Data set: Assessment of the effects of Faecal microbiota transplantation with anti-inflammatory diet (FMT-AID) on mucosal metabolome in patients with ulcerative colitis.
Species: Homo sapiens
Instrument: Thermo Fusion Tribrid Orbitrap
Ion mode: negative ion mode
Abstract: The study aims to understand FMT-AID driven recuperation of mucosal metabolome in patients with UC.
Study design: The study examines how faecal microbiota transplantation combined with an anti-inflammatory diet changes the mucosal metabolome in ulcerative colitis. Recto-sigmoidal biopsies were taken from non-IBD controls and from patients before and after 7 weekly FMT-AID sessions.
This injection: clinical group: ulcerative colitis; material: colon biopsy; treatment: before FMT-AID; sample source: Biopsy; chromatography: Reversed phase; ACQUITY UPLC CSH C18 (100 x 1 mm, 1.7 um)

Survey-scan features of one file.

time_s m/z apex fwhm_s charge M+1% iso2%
389 315.0968 4.8e4 7 - - -
389 203.0926 2.6e4 12 - - -
389 178.9489 2.1e4 160 - - -
389 443.8661 1.4e4 102 - - -
389 374.9071 1.1e4 90 - - -
391 606.0752 2.1e5 199 - - -
391 180.9730 1.1e5 268 - - -
391 310.9314 6.3e4 177 - - -
391 335.8913 5.8e4 186 - - -
391 246.0386 2.9e4 17 - - -
391 142.9289 2.3e4 121 - - -
391 652.0825 2.0e4 118 - - -
391 279.8570 1.4e4 111 - - -
391 608.0802 1.3e4 173 - - -
391 271.8352 1.3e4 62 - - -
392 158.9785 2.1e5 255 - - -
392 392.1206 1.8e5 43 1 15 -
392 252.0880 9.8e4 12 1 10 -
392 165.8943 2.9e4 114 - - -
392 468.5609 1.6e4 163 - - -
392 164.8969 1.1e4 76 - - -
394 163.8973 9.2e4 118 - - -
394 184.9159 5.4e4 238 - - -
394 375.8784 2.8e4 123 - - -
394 460.1081 1.9e4 47 - - -
394 83.9307 1.7e4 139 - - -
394 259.9340 1.6e4 139 - - -
394 161.9135 1.5e4 252 - - -
394 536.8234 1.3e4 151 - - -
394 633.3265 1.3e4 9 - - -
394 252.9037 1.2e4 121 - - -
396 872.4868 1.1e5 9 1 44 -
396 135.9018 4.1e4 194 - - -
396 378.9190 3.3e4 137 - - -
396 299.9194 2.8e4 271 - - -
396 246.8866 2.3e4 181 - - -
396 100.9259 2.0e4 188 - - -
396 114.9898 1.6e4 114 - - -
396 175.9686 1.3e4 186 - - -
396 223.9087 1.2e4 121 - - -
398 325.8625 3.6e4 167 - - -
398 300.9026 1.4e4 196 - - -
398 339.8782 1.1e4 21 - - -
399 242.9437 1.7e5 216 - - -
399 229.8743 8.7e4 189 - - -
399 450.0807 2.2e4 83 - - -
399 115.9230 1.8e4 47 - - -
399 137.8990 1.1e4 40 - - -
399 356.8309 1.1e4 128 - - -
401 769.8613 6.4e4 10 2 76 -
401 388.0656 6.1e4 193 - - -
401 428.2521 1.7e4 10 - - -
401 294.9839 1.5e4 128 - - -
401 289.9342 1.5e4 191 - - -
401 552.2086 1.4e4 7 - - -
401 226.9963 1.3e4 188 - - -
401 265.9509 1.1e4 92 - - -
403 173.9261 2.0e5 224 - - -
403 263.1040 1.4e5 19 1 11 -
403 171.9468 5.5e4 181 - - -
403 607.0789 4.2e4 198 - - -
403 166.9750 1.7e4 203 - - -
403 331.0916 1.5e4 16 - - -
403 175.0611 1.3e4 14 - - -
403 176.9090 1.0e4 31 - - -
405 661.7832 7.8e4 9 2 63 -
405 177.9569 5.7e4 198 - - -
405 438.5672 3.2e4 148 - - -
405 213.8798 3.0e4 144 - - -
405 672.7743 2.0e4 7 - - -
405 241.1195 1.7e4 10 - - -
405 173.4682 1.7e4 92 - - -
405 304.9143 1.4e4 163 - - -
405 326.0392 1.4e4 24 - - -
405 280.0829 1.2e4 14 - - -
406 129.9362 1.7e5 226 - - -
406 818.8915 1.6e5 9 2 84 -
406 177.9031 3.8e4 123 - - -
406 237.9078 1.9e4 154 - - -
406 261.1248 1.8e4 42 - - -
406 216.9372 1.1e4 54 - - -
406 469.5919 1.1e4 16 - - -
408 312.1569 1.8e5 10 1 14 -
408 233.1032 1.3e4 10 - - -
408 174.9514 1.3e4 195 - - -
408 215.8769 1.3e4 66 - - -
408 223.9511 1.1e4 42 - - -
410 146.9233 5.3e4 23 - - -
410 315.8336 3.1e4 120 - - -
410 174.9263 2.2e4 165 - - -
410 664.3799 1.9e4 9 - - -
410 145.9416 1.2e4 139 - - -
411 215.0925 2.9e4 21 - - -
411 189.9315 2.5e4 247 - - -
411 683.4476 1.5e4 7 - - -
411 332.9223 1.1e4 52 - - -
411 218.9824 1.0e4 17 - - -
413 129.9757 1.7e5 255 - - -
413 119.9468 8.1e4 247 - - -
413 172.0404 3.2e4 7 - - -
413 166.9242 3.1e4 177 - - -
413 220.0617 2.3e4 14 - - -
413 531.2794 2.0e4 9 - - -
413 254.9266 1.2e4 106 - - -
413 281.8638 1.1e4 10 - - -
413 365.8849 1.0e4 35 - - -
415 164.9272 9.7e4 207 - - -
415 181.0482 4.1e4 7 - - -
415 402.1346 2.7e4 14 - - -
415 213.9152 2.2e4 160 - - -
415 616.3325 1.4e4 7 - - -
415 604.2306 1.3e4 10 - - -
415 342.1674 1.3e4 9 - - -
415 208.9346 1.2e4 21 - - -
417 149.0243 6.3e4 9 - - -
417 146.9232 4.7e4 12 - - -
417 332.1256 4.6e4 7 - - -
417 160.9762 3.4e4 236 - - -
417 256.0803 3.2e4 10 - - -
417 159.9793 2.8e4 233 - - -
417 294.9537 2.2e4 207 - - -
417 743.4071 2.1e4 7 - - -
417 197.9632 1.6e4 254 - - -
417 112.9877 1.5e4 31 - - -
417 117.9360 1.1e4 45 - - -
418 219.9516 3.7e4 170 - - -
418 458.0783 1.5e4 108 - - -
418 238.9370 1.3e4 134 - - -
420 135.0298 3.6e4 195 - - -
420 222.9503 2.8e4 134 - - -
420 174.8871 2.7e4 217 - - -
422 231.9317 1.5e5 295 - - -
422 175.9594 3.2e4 195 - - -
422 575.7349 3.1e4 5 - - -
422 413.2046 2.2e4 9 - - -
422 677.8676 2.1e4 7 2 89 -
422 320.8866 1.9e4 116 - - -
422 166.0508 1.7e4 52 - - -
422 410.0475 1.3e4 170 - - -
422 176.9602 1.2e4 120 - - -
422 339.8782 1.2e4 105 - - -
422 136.8943 1.2e4 50 - - -
424 434.1309 1.8e5 19 1 16 -
424 684.3407 2.5e4 9 - - -
424 515.2842 1.8e4 9 - - -
424 502.1186 1.8e4 28 - - -
424 262.9121 1.7e4 235 - - -
424 344.1831 1.6e4 12 - - -
424 330.8996 1.5e4 135 - - -
424 242.0671 1.2e4 29 - - -
425 661.8715 6.3e4 9 2 70 -
425 316.1881 1.9e4 9 - - -
427 784.4953 3.8e4 9 1 38 -
427 121.9439 2.5e4 224 - - -
427 213.0769 2.3e4 14 - - -
427 174.0019 2.1e4 198 - - -
427 614.3530 2.0e4 7 - - -
427 170.9442 1.3e4 87 - - -
429 488.1715 8.7e4 12 1 19 -
429 638.8243 2.5e4 7 - - -
429 273.0918 1.7e4 7 - - -
429 510.1534 1.4e4 7 - - -
429 131.9514 1.3e4 134 - - -
431 615.3481 1.2e5 9 1 24 -
431 154.0144 1.2e5 10 - - -
431 210.0408 1.0e5 49 1 10 -
431 289.8954 1.1e4 24 - - -
431 132.9000 1.0e4 36 - - -
432 652.2961 7.8e4 9 1 34 -
432 194.9058 5.0e4 222 - - -
432 193.9519 2.3e4 183 - - -
432 383.1929 2.0e4 7 - - -
432 148.0403 1.9e4 47 - - -
434 190.0509 1.8e5 9 - - -
434 363.1204 8.0e4 7 - - -
434 131.9155 2.2e4 229 - - -
434 813.9236 2.1e4 7 - - -
434 136.0403 1.1e4 66 - - -
436 360.0625 1.5e5 7 - - -
436 333.0434 1.3e5 7 - - -
436 394.1625 5.8e4 10 - - -
436 555.2794 2.3e4 12 - - -
436 240.0515 1.3e4 49 - - -
436 204.0302 1.1e4 14 - - -
436 209.9190 1.0e4 54 - - -
437 586.2526 1.7e5 5 2 58 -
437 241.1195 1.6e5 9 - - -
437 373.2098 3.4e4 10 - - -
437 830.4512 3.3e4 7 2 112 -
437 732.3352 2.8e4 35 - - -
437 256.0764 2.2e4 9 - - -
437 232.9319 1.9e4 226 - - -
437 679.8210 1.9e4 7 - - -
437 401.2412 1.4e4 9 - - -
437 333.9385 1.3e4 158 - - -
437 331.8465 1.1e4 47 - - -
437 192.0301 1.1e4 33 - - -
439 277.0291 7.6e4 9 - - -
439 356.1468 2.3e4 16 - - -
439 406.1361 1.6e4 91 - - -
439 273.0341 1.5e4 47 - - -
439 135.0450 1.2e4 10 - - -
439 322.8872 1.1e4 28 - - -
441 285.1711 1.7e5 7 - - -
441 735.3807 1.2e5 7 2 69 -
441 692.8538 4.6e4 7 2 55 -
441 528.2295 4.3e4 9 - - -
441 233.0069 2.5e4 16 - - -
441 517.1983 2.0e4 7 - - -
441 496.2170 1.8e4 14 - - -
441 367.1045 1.7e4 16 - - -
441 362.9414 1.3e4 214 - - -
443 731.8337 3.4e4 38 - - -
443 257.1034 2.9e4 9 - - -
443 357.0896 1.4e4 83 - - -
443 248.9737 1.2e4 31 - - -
444 262.0335 1.1e5 50 1 13 -
444 696.3590 3.6e4 9 - - -
444 199.0587 3.3e4 12 - - -
444 213.9939 2.5e4 10 - - -
444 276.9686 2.1e4 49 - - -
444 525.3051 1.6e4 7 - - -
444 204.0666 1.6e4 14 - - -
444 216.0490 1.5e4 9 - - -
444 194.0511 1.1e4 23 - - -
446 279.0237 1.0e5 49 1 9 -
446 528.2685 2.3e4 7 - - -
446 193.0380 1.3e4 40 - - -
448 495.2106 7.2e4 9 - - -
448 146.9233 4.9e4 73 - - -
448 377.1361 4.5e4 7 - - -
448 293.1147 2.8e4 10 - - -
448 338.9688 2.7e4 40 - - -
448 330.0211 1.8e4 56 - - -
448 277.1561 1.5e4 7 - - -
450 150.0559 8.7e4 50 - - -
450 293.9714 2.7e4 45 - - -
450 252.0047 2.2e4 52 - - -
450 448.1467 1.1e4 10 - - -
451 847.3920 6.6e4 5 - - -
451 856.8785 5.9e4 5 2 94 -
451 136.8630 4.1e4 30 - - -
451 191.9302 1.3e4 31 - - -
451 157.8628 1.2e4 46 - - -
451 177.0404 1.2e4 117 - - -
453 744.3913 1.7e5 10 1 32 -
453 803.3968 1.9e4 10 - - -
453 329.1246 1.9e4 21 - - -
455 208.0615 9.5e4 7 - - -
455 248.1043 6.4e4 5 - - -
455 203.0924 4.9e4 7 - - -
455 986.0121 1.5e4 7 - - -
455 127.0764 1.1e4 7 - - -
457 186.1135 2.4e5 7 - - -
457 180.0301 2.6e4 322 - - -
458 159.0662 1.3e5 10 - - -
458 825.9509 7.2e4 10 2 77 -
458 261.0982 6.8e4 5 - - -
458 514.3002 5.3e4 7 - - -
458 172.0978 4.0e4 10 - - -
458 113.0607 1.4e4 65 - - -
458 104.9279 1.4e4 226 - - -
458 300.1932 1.2e4 9 - - -
460 436.1732 3.9e4 12 - - -
460 203.1289 1.9e4 17 - - -
460 166.0144 1.2e4 68 - - -
460 349.9070 1.1e4 58 - - -
460 197.0819 1.1e4 12 - - -
462 247.1189 7.7e4 7 - - -
462 241.1083 3.8e4 7 - - -
462 174.0560 3.0e4 17 - - -
462 253.9189 2.5e4 169 - - -
462 172.9579 1.3e4 214 - - -
462 191.9317 1.3e4 65 - - -
462 144.9431 1.2e4 136 - - -
462 462.8794 1.2e4 21 - - -
464 275.1140 3.8e4 9 - - -
464 114.9898 1.6e4 132 - - -
464 329.8495 1.6e4 179 - - -
464 431.2305 1.3e4 9 - - -
464 299.9245 1.2e4 132 - - -
464 290.8541 1.1e4 26 - - -
465 209.0455 9.8e4 7 - - -
465 224.0565 7.5e4 54 - - -
465 227.1289 5.1e4 9 - - -
465 275.1041 3.6e4 12 - - -
465 180.0665 1.4e4 52 - - -
465 230.9970 1.4e4 72 - - -
465 192.0666 1.4e4 14 - - -
465 233.0431 1.3e4 7 - - -
465 132.0301 1.2e4 68 - - -
467 781.3482 1.8e5 7 2 70 -
467 165.0556 1.7e5 10 1 8 -
467 359.1254 1.5e5 7 - - -
467 364.1255 4.1e4 214 - - -
467 207.0511 2.8e4 190 - - -
467 158.8466 1.7e4 46 - - -
467 252.0516 1.3e4 25 - - -
467 173.8942 1.1e4 23 - - -
467 168.0430 1.0e4 12 - - -
469 204.0666 1.6e5 9 - - -
469 243.1239 9.3e4 7 - - -
469 684.3202 2.2e4 9 - - -
469 391.1993 1.9e4 7 - - -
469 159.8786 1.2e4 10 - - -
469 211.0976 1.1e4 11 - - -
470 363.9537 3.0e4 11 - - -
470 403.9073 2.5e4 11 - - -
470 343.8957 2.2e4 11 - - -
470 393.8785 1.9e4 7 - - -
470 272.9507 1.6e4 9 - - -
470 307.9190 1.3e4 7 - - -
470 269.8381 1.1e4 18 - - -
472 220.0303 5.8e4 12 - - -
472 301.9535 3.2e4 9 - - -
472 338.1726 2.9e4 9 - - -
472 353.9247 2.7e4 9 - - -
472 413.9361 2.5e4 9 - - -
472 209.0018 1.9e4 7 - - -
472 317.9477 1.9e4 9 - - -
472 395.8755 1.4e4 7 - - -
472 276.1279 1.3e4 7 - - -
472 172.0403 1.2e4 18 - - -
474 715.4013 3.6e4 7 - - -
474 139.0763 3.2e4 7 - - -
474 206.0823 3.0e4 11 - - -
474 135.0450 1.8e4 35 - - -
474 160.0403 1.2e4 9 - - -
476 195.0639 2.1e5 7 - - -
476 179.0349 1.6e5 11 - - -
476 622.7538 4.1e4 7 - - -
476 229.1447 3.8e4 9 - - -
476 217.1082 3.1e4 11 - - -
476 329.0373 2.8e4 63 - - -
476 247.0226 1.6e4 7 - - -
478 138.0195 1.5e5 9 - - -
478 247.0825 1.4e5 13 1 12 -
478 443.2883 7.2e4 9 - - -
478 157.0505 7.1e4 18 - - -
478 488.2523 3.2e4 11 - - -
478 441.2362 2.7e4 9 - - -
478 315.0702 1.9e4 13 - - -
478 249.9971 1.3e4 61 - - -
479 243.1240 1.4e5 7 - - -
479 270.0962 1.1e5 9 - - -
479 157.0869 4.7e4 16 - - -
479 279.0448 3.3e4 51 - - -
479 287.0864 3.0e4 7 - - -
479 302.0342 2.8e4 7 - - -
479 356.0563 2.4e4 44 - - -
479 260.0674 2.3e4 7 - - -
479 163.0400 1.7e4 87 - - -
479 111.0087 1.3e4 120 - - -
481 293.0605 6.3e4 61 - - -
481 189.0768 5.3e4 14 - - -
481 187.9418 2.6e4 352 - - -
481 196.0252 1.8e4 21 - - -
481 340.1883 1.3e4 11 - - -
483 826.9139 3.4e4 7 - - -
483 741.8602 3.2e4 7 2 80 -
483 164.0352 2.8e4 18 - - -
483 199.0070 1.5e4 96 - - -
483 221.9030 1.3e4 162 - - -
483 245.1033 1.1e4 14 - - -
485 313.1297 2.7e4 7 - - -
485 229.1082 2.6e4 21 - - -
487 275.1040 4.0e4 9 - - -
487 248.0930 2.8e4 19 - - -
487 136.8630 2.6e4 28 - - -
487 174.0560 2.5e4 11 - - -
487 115.0036 1.3e4 139 - - -
488 515.2843 2.5e5 7 1 20 -
488 116.9298 4.9e4 9 - - -
488 91.0049 2.1e4 42 - - -
490 227.0926 9.1e4 9 - - -
490 151.0399 5.1e4 10 - - -
490 175.0974 3.3e4 14 - - -
490 241.1082 2.9e4 12 - - -
490 145.0505 2.4e4 87 - - -
490 336.0185 1.3e4 7 - - -
490 112.0040 1.0e4 23 - - -
492 245.1508 5.9e4 7 - - -
492 304.0806 4.6e4 10 - - -
492 197.0819 2.7e4 10 - - -
492 269.1035 2.1e4 10 - - -
492 222.9503 1.5e4 43 - - -
493 217.1082 1.1e5 9 - - -
493 220.0616 4.3e4 7 - - -
493 166.9985 4.0e4 160 - - -
493 317.1147 3.5e4 16 - - -
493 220.0980 3.5e4 9 - - -
493 179.0712 2.1e4 9 - - -
495 261.0154 2.4e5 7 - - -
495 333.1115 1.7e5 10 1 15 32
495 127.0763 1.4e5 17 1 7 -
495 659.7873 7.0e4 5 - - -
495 360.1305 3.1e4 10 - - -
495 237.0770 2.9e4 10 - - -
495 259.1190 1.5e4 42 - - -
497 208.0615 1.2e5 40 - - -
